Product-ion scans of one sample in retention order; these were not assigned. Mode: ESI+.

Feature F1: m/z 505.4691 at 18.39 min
261.1914 180
278.2887 665
279.2661 803
365.2863 544
393.3961 302
419.4214 243
422.2632 303
424.2182 242
488.3930 667
489.3847 999

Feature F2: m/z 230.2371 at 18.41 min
88.0420 999
89.0657 460
102.0898 823
103.0398 429
116.0576 284
117.0374 306
130.0614 215
131.0903 149
145.1631 130
159.1319 128

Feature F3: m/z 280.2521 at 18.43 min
165.2125 32
179.1776 35
184.1465 26
198.2208 29
224.1852 30
243.2111 25
244.2087 54
245.2660 408
262.2451 145
263.2256 999

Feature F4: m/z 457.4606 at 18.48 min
228.1949 510
229.1931 999
230.1848 555

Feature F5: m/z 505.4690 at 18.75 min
228.2594 66
243.1570 187
261.1931 250
278.2511 999
364.3802 110
445.4882 36
446.5137 84
447.3172 34
487.3970 231
488.4089 281

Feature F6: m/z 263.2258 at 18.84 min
135.0555 112
136.0715 91
149.0436 112
151.0322 107
161.0609 89
163.1628 99
164.0525 90
243.2487 86
244.1795 337
245.1629 999

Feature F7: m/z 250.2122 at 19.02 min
81.1151 138
83.0855 138
123.1216 199
149.9963 155
161.1685 146
179.1805 175
190.0438 339
231.1981 612
232.2481 999
233.2243 428

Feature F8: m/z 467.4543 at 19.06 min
104.0893 69
228.2611 573
240.2003 999
407.3773 142
421.3002 92
431.4792 145
449.3757 605
450.3551 327
451.4080 307
458.7589 141

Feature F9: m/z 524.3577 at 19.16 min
124.8710 34
184.0054 979
185.0105 335
186.0360 233
339.3191 61
463.3827 23
464.4124 28
506.4053 999
507.4907 24

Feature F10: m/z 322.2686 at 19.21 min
209.0571 84
248.2161 65
251.1542 84
261.2560 74
267.1436 88
286.2898 88
287.2782 143
290.2607 73
304.2592 999
305.2710 592

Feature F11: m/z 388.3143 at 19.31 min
265.0523 42
303.1325 83
328.1627 181
329.1521 56
332.2379 83
344.2046 47
346.0938 64
352.2647 44
370.3519 266
371.2390 999

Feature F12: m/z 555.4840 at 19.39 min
243.2184 86
261.2695 119
278.2249 562
327.2496 83
495.3615 48
497.3589 999
498.3465 57
537.4130 92
538.4343 97
546.9106 52

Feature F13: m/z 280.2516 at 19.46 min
164.1385 31
165.1746 33
178.1639 34
179.1186 39
184.1228 29
243.1791 29
244.1888 85
245.1990 400
262.2118 258
263.2374 999

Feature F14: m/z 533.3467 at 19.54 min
451.2068 375
473.2575 699
474.3831 274
475.4184 315
487.1057 756
489.5101 341
514.8094 390
515.4571 999
516.4452 797
524.8337 404

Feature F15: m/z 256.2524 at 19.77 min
129.0196 34
150.1355 41
164.0499 36
185.1083 36
219.1657 46
220.1677 637
221.1615 313
237.2041 50
238.1689 999
239.1651 595

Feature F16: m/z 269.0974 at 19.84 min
109.0297 69
123.0606 89
137.0820 67
149.0419 81
209.1555 82
210.2074 40
223.2143 39
233.1555 374
251.2176 999
252.2154 195

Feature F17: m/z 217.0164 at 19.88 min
133.0547 238
147.1389 450
155.1600 437
157.0606 824
161.1735 274
173.0668 686
175.1411 377
176.0189 221
198.2349 181
199.2117 999

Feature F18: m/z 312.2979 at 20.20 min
186.0183 50
209.0859 35
228.0955 40
242.1637 35
252.1215 68
267.1618 43
276.2565 41
284.2614 999
294.1703 343
295.2923 163

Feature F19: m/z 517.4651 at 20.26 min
238.1245 686
276.2167 254
391.9621 250
429.4040 330
457.1860 551
458.5434 251
459.2785 752
475.3869 219
499.3752 999
500.3150 421

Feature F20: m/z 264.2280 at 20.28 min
123.0136 156
135.0165 211
137.0649 143
149.0085 250
166.1248 159
175.1154 220
194.1238 213
208.1439 158
245.2086 999
246.1586 614

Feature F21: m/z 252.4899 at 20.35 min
136.9923 55
151.0491 63
183.2161 71
192.9969 129
196.1635 67
211.0370 108
217.1315 357
234.1266 114
235.1366 999
236.1422 61

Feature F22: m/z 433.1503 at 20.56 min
215.1218 114
223.0532 80
244.9760 107
271.2173 106
279.1205 307
321.0479 328
335.2128 743
377.1348 999
415.3579 35
416.4506 62

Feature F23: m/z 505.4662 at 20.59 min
128.9525 394
184.0724 999
198.9757 267
203.2429 176
264.2285 385
432.2331 456
435.1930 175
446.2722 194
462.2581 365
488.2940 363

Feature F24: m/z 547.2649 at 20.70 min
293.1686 111
294.1253 70
443.3926 80
459.3597 110
487.2812 147
489.7177 153
490.4034 253
491.3297 999
529.2725 669
530.3895 317

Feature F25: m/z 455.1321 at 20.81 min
213.1416 183
375.3200 188
395.2517 331
397.3669 243
399.2285 129
411.4745 105
436.3039 151
437.3292 965
438.3758 267
446.9243 999

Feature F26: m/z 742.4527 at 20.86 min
489.2088 334
640.3547 285
657.2256 326
682.4099 292
683.4684 868
686.2892 475
698.1851 365
724.4611 999
725.4872 776
733.5629 269

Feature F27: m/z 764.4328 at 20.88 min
276.1757 163
455.1533 283
509.8063 20
511.1873 999
579.6342 48
746.5518 23

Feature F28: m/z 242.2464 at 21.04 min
73.9710 118
88.0460 999
102.0182 798
114.0663 112
116.1152 516
130.0255 224
158.1367 271
186.2400 222
224.2509 137
225.2106 175

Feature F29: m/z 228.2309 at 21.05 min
83.1098 146
102.0247 701
116.0806 350
128.0822 187
130.1719 124
168.0606 181
192.0763 313
193.1819 348
210.1671 999
211.0237 859

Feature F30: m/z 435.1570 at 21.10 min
280.0674 175
281.1602 147
322.0172 134
322.9910 186
335.2193 131
337.1280 415
378.1110 617
379.0783 999
417.3297 248
418.3883 132

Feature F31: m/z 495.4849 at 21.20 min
237.2689 23
242.2802 363
254.2220 999
289.1258 51
421.3618 46
423.4333 26
435.3938 75
439.3899 48
477.3627 214
478.3902 173

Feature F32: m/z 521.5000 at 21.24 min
242.2426 147
245.2186 51
263.2366 127
280.2716 999
461.4274 21
503.4016 59
504.3594 41

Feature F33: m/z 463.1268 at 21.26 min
257.1101 198
318.3156 80
403.3485 241
405.4420 221
406.8875 172
419.5112 110
427.4370 77
444.4217 317
445.4101 999
446.2331 309

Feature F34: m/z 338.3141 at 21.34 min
226.0204 296
240.1278 451
242.0051 217
254.0620 302
278.3092 200
282.1396 460
296.2341 337
303.2751 257
320.2199 999
321.3064 574

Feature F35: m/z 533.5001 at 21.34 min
96.1326 55
101.0564 64
104.1065 346
105.1099 77
175.8484 55
253.2536 56
355.4229 61
473.2601 140
474.2653 999
479.5737 60

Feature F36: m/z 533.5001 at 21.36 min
245.2080 65
254.2397 652
263.2332 153
280.2473 999
393.0867 23
473.4062 52
474.3911 72
515.4608 106
516.5232 54
524.9017 34

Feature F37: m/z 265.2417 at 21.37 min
222.9756 66
246.2292 70
265.2433 999

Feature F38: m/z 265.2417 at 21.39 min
81.0776 73
95.0388 80
110.0814 72
123.0920 68
124.0633 78
150.1183 98
164.1317 107
166.1239 76
246.2576 999
247.2294 105

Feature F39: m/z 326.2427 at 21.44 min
298.3091 185
326.2440 999

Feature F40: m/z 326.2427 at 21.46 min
254.2051 24
266.1268 24
267.2675 25
290.1055 26
291.2317 41
298.3043 999
307.3802 29
308.2914 210
309.3261 73

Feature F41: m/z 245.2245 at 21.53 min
121.0321 330
132.9902 426
135.0095 313
147.0197 671
149.0389 464
161.0650 999
163.0608 566
175.0629 966
189.0750 711
217.1140 365

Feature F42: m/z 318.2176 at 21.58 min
149.0581 5
163.1482 6
256.1733 5
282.2777 10
290.1931 5
300.2886 8
301.2510 5
316.1914 8
318.2179 999

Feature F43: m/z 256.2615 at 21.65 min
95.0481 60
116.0921 116
124.1132 38
143.1737 39
144.1707 55
165.1789 43
214.0715 54
221.2408 518
238.2701 999
239.2542 998

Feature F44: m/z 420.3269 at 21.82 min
171.0992 628
266.2721 454
402.6932 90
403.3320 999
420.3293 84

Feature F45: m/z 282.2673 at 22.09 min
135.1437 29
157.1109 33
165.1434 33
166.1008 30
222.2135 41
245.2152 58
246.2259 385
247.2241 422
264.2279 845
265.2468 999

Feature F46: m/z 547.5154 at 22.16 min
245.1742 66
263.1895 144
268.1946 366
280.2241 999

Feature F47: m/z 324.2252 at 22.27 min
184.1576 213
212.1637 259
240.2790 258
263.2643 167
264.3181 197
265.2681 288
268.2451 172
282.2334 779
306.2862 999
307.3192 449

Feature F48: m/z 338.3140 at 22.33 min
212.1391 103
226.1116 135
240.2284 121
242.2056 147
263.1683 109
268.2074 163
278.1807 129
282.0732 115
320.3665 999
321.3541 729

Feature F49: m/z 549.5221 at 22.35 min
263.2120 98
264.2004 155
265.2104 70
268.2299 239
269.2424 353
270.2310 190
280.2220 494
281.2307 999
282.2332 479
531.3656 171

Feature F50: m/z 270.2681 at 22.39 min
233.2456 56
234.2595 126
235.2453 507
252.3003 199
253.2722 999

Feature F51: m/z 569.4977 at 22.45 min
289.9713 150
302.0048 273
465.2140 686
483.2759 999
484.3205 334
485.1614 143
509.3417 422
551.4432 840
552.4048 520
553.3436 149

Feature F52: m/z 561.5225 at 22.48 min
246.2684 62
263.2083 94
264.2451 162
265.3145 85
280.2744 608
281.2537 999
282.2819 501
526.4871 52
543.5172 107
544.4742 143

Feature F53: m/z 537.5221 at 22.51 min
104.1065 138
184.0727 333
269.2656 105
281.0492 138
282.0509 177
304.9035 146
416.0355 164
419.8502 400
435.8469 96
478.8636 999

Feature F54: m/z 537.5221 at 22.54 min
234.1537 37
252.2414 36
268.2164 523
269.2108 999
270.2069 578
477.3008 44
478.6801 24
504.2472 24
519.3679 86
520.2408 52

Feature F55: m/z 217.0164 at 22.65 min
119.0433 598
133.0943 999
147.0695 658
155.1358 450
157.0754 892
161.1696 405
173.1185 446
175.1089 384
175.9863 165
199.0717 558

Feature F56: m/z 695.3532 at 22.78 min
571.7648 66
610.3947 999
635.5560 103
636.4257 57
637.4687 135
656.9609 299
676.7125 83
677.5787 172
678.6335 121
686.3364 144

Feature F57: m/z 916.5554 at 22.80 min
147.1163 44
239.0460 34
337.0225 212
393.0848 307
469.1151 102
525.1777 553
581.2406 999
637.3029 63

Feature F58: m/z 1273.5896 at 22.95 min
112.0727 21
337.0229 41
393.0844 68
398.2832 20
525.1771 268
581.2404 999
637.3020 292

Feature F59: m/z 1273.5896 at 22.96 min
469.1892 23
525.2613 140
581.3402 400
637.3835 999
638.0522 27

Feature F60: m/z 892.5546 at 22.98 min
256.2624 127
393.0844 54
525.1767 220
581.2402 999
637.3018 326

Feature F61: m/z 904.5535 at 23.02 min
268.2625 30
393.0847 64
525.1776 217
581.2405 999
637.3025 311

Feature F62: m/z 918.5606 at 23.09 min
393.0849 71
525.1761 127
526.1808 246
527.1835 159
581.2406 423
582.2437 999
583.2460 836
637.3022 84
638.3066 273
639.3091 283

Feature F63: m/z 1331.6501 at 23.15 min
576.1929 184
694.5536 196
695.6203 569
731.5358 130
811.4615 138
1013.4743 999
1076.6185 175
1288.4658 391
1312.9015 135
1314.0236 276

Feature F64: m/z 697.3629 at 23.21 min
525.1777 101
577.5126 23
581.2404 999
599.4929 25
637.3021 838
638.2998 21
659.2831 113
660.2914 30

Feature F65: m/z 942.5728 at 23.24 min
337.0225 22
393.0849 64
525.1777 225
581.2407 999
637.3026 303

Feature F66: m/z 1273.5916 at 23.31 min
469.2053 33
525.2103 132
526.2042 148
527.2387 57
581.2830 294
582.2839 385
583.2783 179
637.3391 700
638.3367 999
639.3497 647

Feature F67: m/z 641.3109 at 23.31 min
339.0278 83
340.0300 66
395.0887 123
396.0922 147
527.1844 59
528.1863 266
529.1885 403
584.2487 359
585.2514 999
641.3132 96

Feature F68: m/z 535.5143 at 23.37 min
245.2617 43
256.2375 130
263.2141 97
268.2533 330
280.2395 999
281.0893 35
503.2586 37
517.4849 80
518.5027 39
519.2426 71

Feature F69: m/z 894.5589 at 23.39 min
582.3840 27
583.3436 22
637.4606 232
638.4326 844
639.4055 999
659.4830 25

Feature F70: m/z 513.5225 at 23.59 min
138.9511 33
256.2629 527
257.2660 999
258.2694 436
282.2297 39
322.0216 32
358.3163 36
373.2115 37
394.9211 37

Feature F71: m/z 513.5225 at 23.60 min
256.2254 528
257.2346 999
258.2013 555
495.2999 20

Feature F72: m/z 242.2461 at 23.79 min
88.0854 288
102.0972 101
128.0928 109
182.0994 116
183.0908 161
200.1331 216
207.2190 177
214.1880 105
224.1563 999
225.1810 804

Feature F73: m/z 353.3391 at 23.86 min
95.0849 425
97.1006 480
109.1007 999
111.1163 596
123.1164 810
137.1320 521
149.1320 333
151.1477 765
191.1789 467
353.3373 536

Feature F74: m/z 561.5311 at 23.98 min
256.2187 165
289.2069 157
294.3162 130
306.2624 999
352.4263 117
501.4118 145
502.5880 92
503.3006 107
543.4955 321
544.3867 296

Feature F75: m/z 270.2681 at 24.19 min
87.9957 36
97.0946 24
102.0724 72
137.0057 31
158.0294 37
206.8611 55
217.1475 44
235.1897 262
252.1457 259
253.2299 999

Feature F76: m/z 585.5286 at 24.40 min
304.1671 515
525.4147 441
526.3792 836
527.3582 573
529.4015 161
542.2155 120
549.3337 145
567.4362 718
568.3954 999
577.0674 233

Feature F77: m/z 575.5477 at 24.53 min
282.2779 474
293.2627 999
293.7639 619
294.2795 826
311.3043 326
433.8975 354
434.3995 333
434.8990 159
558.5219 572
575.5486 795

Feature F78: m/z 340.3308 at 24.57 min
186.0636 154
227.8283 136
256.2212 123
267.3107 615
280.3332 384
285.3414 94
298.3236 293
312.3413 999
322.3934 825
323.2902 211

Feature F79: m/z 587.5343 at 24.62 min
282.3012 59
289.3031 19
306.2926 105
446.4019 22
447.1339 68
489.4427 17
551.4922 18
569.4441 70
570.4658 33
587.5273 999

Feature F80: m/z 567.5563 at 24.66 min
283.3249 761
457.2331 203
479.4432 119
493.3595 233
495.5303 238
507.4407 550
509.5102 161
531.3463 127
549.5206 999
550.4550 126

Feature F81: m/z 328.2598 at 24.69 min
91.8802 5
203.9464 5
225.9270 6
226.8858 7
267.2675 16
282.2763 16
282.3141 57
310.3091 70
326.1511 13
328.2598 999

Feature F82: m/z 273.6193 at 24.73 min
138.0966 143
155.0018 122
173.1035 111
217.1972 228
227.2591 199
231.0637 227
245.1887 151
255.2999 571
256.1977 999
257.2065 516

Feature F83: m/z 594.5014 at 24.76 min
245.2256 109
263.2361 248
264.1802 80
265.2519 66
280.2628 178
282.2782 344
313.2349 874
344.1916 465
346.2071 999
362.2019 77

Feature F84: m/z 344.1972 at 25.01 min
217.1351 38
218.0231 30
245.1646 86
246.0900 41
263.2457 76
280.2016 192
302.1944 29
326.2131 144
327.2552 108
344.2020 999

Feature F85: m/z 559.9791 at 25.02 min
104.1069 382
135.8211 449
146.9799 421
278.8506 999
296.8653 534
364.1434 550
430.1115 350
438.9975 366
501.2896 867
542.4979 574

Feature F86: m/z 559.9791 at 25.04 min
419.1962 112
420.1091 146
499.3867 125
500.7774 195
501.5199 170
516.5106 212
524.3516 260
541.4979 523
542.4846 999
543.5467 322

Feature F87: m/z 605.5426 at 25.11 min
247.1703 138
265.2715 999
266.3333 96
267.2702 324
321.3666 156
349.3380 115
531.6730 172
545.5101 140
587.5255 383
588.4280 141

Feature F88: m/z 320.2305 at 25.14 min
219.2139 120
222.1488 71
236.2210 76
238.2625 81
263.2751 50
264.2228 58
285.3176 285
301.3564 64
302.3111 291
303.3051 999

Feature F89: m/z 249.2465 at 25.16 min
122.0916 808
136.0534 999
137.1509 758
151.1351 855
164.1914 639
165.2159 568
179.1306 681
193.1562 509
207.2081 500
231.2184 583

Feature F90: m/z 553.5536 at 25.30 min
248.2840 25
265.1854 22
266.2510 30
270.2942 326
271.2976 558
272.2869 283
282.2985 528
283.2978 999
284.2812 577
535.4525 32

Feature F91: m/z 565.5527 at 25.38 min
248.2125 24
266.3156 35
282.2880 520
283.2824 999
284.2827 496

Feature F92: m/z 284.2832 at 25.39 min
150.0913 34
164.1165 29
185.1199 31
199.1602 31
213.1928 34
227.2134 29
248.2438 589
249.2401 133
266.2620 999
267.2311 245

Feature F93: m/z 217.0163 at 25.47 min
71.0931 74
143.1689 95
155.0261 637
157.0642 736
161.0523 286
173.0523 614
173.9664 77
175.1188 74
189.1762 95
199.0712 999

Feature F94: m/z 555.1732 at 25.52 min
271.3254 151
272.3406 100
283.2601 147
284.3275 165
414.3171 250
495.2714 173
536.5837 113
537.4586 999
538.4683 475
546.9125 94

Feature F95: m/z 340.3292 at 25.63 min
186.0246 92
266.3335 143
267.2742 57
269.2107 232
270.2567 109
294.2930 74
298.3224 65
322.3396 999
323.3367 411
325.1128 64

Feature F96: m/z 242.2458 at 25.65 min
142.0528 79
168.0852 64
182.1039 89
186.1601 62
200.0910 109
206.2612 418
207.1777 284
214.2239 78
224.2258 980
225.2510 999

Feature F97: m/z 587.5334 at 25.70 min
128.9615 86
154.1579 98
311.2450 81
329.0631 86
353.2637 85
356.9164 82
531.2609 999
532.2596 155
539.7338 90
582.8826 86

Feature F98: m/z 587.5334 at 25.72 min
306.3065 163
447.3158 202
527.4703 178
528.4921 115
530.3978 107
531.3616 999
532.3101 180
543.3031 114
569.4959 520
570.4884 310

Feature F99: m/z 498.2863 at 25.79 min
216.9349 999
304.1973 77
326.3428 128
366.1068 63
410.3670 32
437.4708 30
438.2645 38
479.7290 57
480.4608 329
481.4305 88

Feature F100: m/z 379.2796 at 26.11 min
209.2557 65
279.2487 65
281.2997 49
291.2438 99
319.3039 96
320.3105 299
321.2382 88
323.3006 79
343.4081 95
361.3202 999

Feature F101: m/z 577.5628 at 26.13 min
265.2289 128
270.2046 115
282.2424 323
291.2268 166
296.2593 910
308.2771 999
517.4281 165
559.5139 685
560.5380 462
568.9532 245

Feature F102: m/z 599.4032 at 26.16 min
133.0860 32
163.1109 29
164.9203 28
219.1734 914
220.1769 999
221.1797 345
234.8514 30
311.3038 24
325.1011 25
559.0720 26

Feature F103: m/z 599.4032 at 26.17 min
219.0949 929
220.1081 999
221.1212 408
523.4001 28
526.3978 65
543.4099 36
580.8068 34
581.6831 125
582.4199 335
591.1498 33

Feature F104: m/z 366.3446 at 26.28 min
240.2094 55
252.2896 51
254.2490 98
268.3210 114
277.2414 60
293.3181 48
306.3077 60
330.3766 120
348.3534 999
349.4200 460

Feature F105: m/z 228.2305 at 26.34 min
88.0546 28
95.0581 21
97.0319 27
102.1413 31
109.1346 21
175.0581 415
193.1264 948
210.1209 223
211.1158 999

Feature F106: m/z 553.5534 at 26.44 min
270.2351 583
271.2161 661
272.2455 205
282.2444 467
283.2221 999
284.2355 642
311.3055 83
493.3161 45
535.5241 116
536.4974 58

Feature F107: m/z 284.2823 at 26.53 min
164.1190 42
178.1218 40
199.1829 44
213.1877 40
227.2041 38
247.2472 59
248.2404 584
249.2433 388
266.2394 999
267.2331 768

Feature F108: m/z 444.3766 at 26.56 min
93.9858 61
123.1093 63
140.9948 71
173.0895 60
176.9914 301
218.1327 65
256.2142 65
311.2934 999
405.7544 58
444.3813 186

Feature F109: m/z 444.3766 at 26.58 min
176.9425 999
304.3606 103
311.3217 776
325.3927 99
347.3607 93
365.4234 236
409.2122 102
426.3910 536
427.3560 600
435.5179 182

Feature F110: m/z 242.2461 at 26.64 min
88.1248 120
96.0479 99
102.0700 98
123.0393 137
182.0968 219
184.1195 114
200.9892 140
206.2050 124
224.1546 999
225.1630 859

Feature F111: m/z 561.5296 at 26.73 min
280.3008 196
282.3540 244
334.2842 331
451.2270 186
503.4212 409
525.5076 197
526.5723 424
543.4956 999
544.5644 807
545.4767 230

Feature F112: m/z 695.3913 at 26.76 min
126.9707 23
265.2795 23
340.1395 24
353.1859 186
525.2217 47
573.5505 24
581.2747 351
599.6312 26
637.3388 999
695.3901 118

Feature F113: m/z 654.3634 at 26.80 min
510.3894 39
511.4160 37
512.4313 26
569.1804 80
593.2747 37
594.4893 27
596.4467 32
636.3669 125
637.3482 999
638.1296 35

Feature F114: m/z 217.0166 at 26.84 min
114.1159 133
129.0479 69
133.1353 108
154.9923 455
157.0196 999
161.0325 161
173.0137 806
175.1484 154
175.9736 114
199.0478 574

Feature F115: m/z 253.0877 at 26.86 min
58.9861 261
165.1663 73
193.0228 337
195.0052 529
196.2267 181
207.1060 126
211.0488 750
217.2294 168
218.2273 71
235.1619 999

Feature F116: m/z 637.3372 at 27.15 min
165.0306 132
229.0982 24
241.0618 73
297.1240 119
353.1863 970
393.0855 36
525.1530 46
525.2202 234
581.2812 946
637.3401 999

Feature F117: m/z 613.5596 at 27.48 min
357.1824 90
502.4608 231
528.8012 87
541.3232 59
553.3348 109
555.2653 91
595.4828 288
596.4509 999
597.4883 116
613.5594 430

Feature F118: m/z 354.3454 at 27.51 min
103.0121 999
175.1129 470
267.0864 70
273.1870 57
281.2715 42
291.3019 45
294.1941 52
325.1856 38
336.4114 696
337.3340 509

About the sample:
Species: Homo sapiens
Acquired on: LTQ Orbitrap Velos
Preparation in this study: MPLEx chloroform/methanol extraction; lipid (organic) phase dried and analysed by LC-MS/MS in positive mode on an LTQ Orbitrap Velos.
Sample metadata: material: Calu-3 2B4 cells; treatment: icMERS-CoV infection; time: 3 hours; method: lipidomics, positive mode
Project: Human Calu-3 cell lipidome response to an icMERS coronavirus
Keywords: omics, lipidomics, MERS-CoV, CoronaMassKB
